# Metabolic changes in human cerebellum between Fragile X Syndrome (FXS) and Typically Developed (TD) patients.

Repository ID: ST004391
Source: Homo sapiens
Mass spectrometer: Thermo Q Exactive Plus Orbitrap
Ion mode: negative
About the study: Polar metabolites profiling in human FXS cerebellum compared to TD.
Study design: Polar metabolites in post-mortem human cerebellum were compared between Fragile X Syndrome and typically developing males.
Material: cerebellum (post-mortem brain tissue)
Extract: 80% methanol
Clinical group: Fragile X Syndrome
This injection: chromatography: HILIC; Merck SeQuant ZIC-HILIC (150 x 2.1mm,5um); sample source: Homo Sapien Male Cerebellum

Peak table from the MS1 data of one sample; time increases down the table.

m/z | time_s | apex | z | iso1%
82.953 | 589 | 2.1e4 | - | -
234.985 | 589 | 1.8e4 | - | -
116.006 | 589 | 1.8e4 | - | -
259.023 | 590 | 1.4e5 | - | -
299.015 | 590 | 8.3e4 | - | -
277.033 | 590 | 4.2e4 | - | -
332.953 | 590 | 3.9e4 | - | -
243.055 | 590 | 3.3e4 | - | -
334.948 | 590 | 2.5e4 | - | -
254.982 | 590 | 2.5e4 | - | -
143.034 | 590 | 2.3e4 | - | -
232.939 | 592 | 6.7e4 | - | -
196.903 | 592 | 4.6e4 | - | -
199.097 | 592 | 3.0e4 | - | -
144.066 | 592 | 2.3e4 | - | -
314.989 | 592 | 2.1e4 | - | -
74.989 | 592 | 2.1e4 | - | -
358.951 | 592 | 1.9e4 | - | -
78.958 | 593 | 1.7e5 | - | -
83.024 | 593 | 1.6e5 | - | -
145.050 | 593 | 1.4e5 | - | -
148.051 | 593 | 9.0e4 | - | -
91.029 | 593 | 8.6e4 | - | -
122.035 | 593 | 8.3e4 | - | -
136.051 | 593 | 8.0e4 | - | -
92.024 | 593 | 7.7e4 | - | -
134.035 | 593 | 6.4e4 | - | -
131.034 | 593 | 6.2e4 | - | -
121.051 | 593 | 6.2e4 | - | -
120.056 | 593 | 5.8e4 | - | -
150.066 | 593 | 5.5e4 | - | -
97.039 | 593 | 4.3e4 | - | -
108.019 | 593 | 4.0e4 | - | -
320.997 | 593 | 2.8e4 | - | -
260.125 | 593 | 2.3e4 | - | -
260.026 | 593 | 1.9e4 | - | -
200.173 | 593 | 1.9e4 | - | -
445.054 | 594 | 4.5e4 | - | -
97.028 | 594 | 3.5e4 | - | -
196.909 | 594 | 1.8e4 | - | -
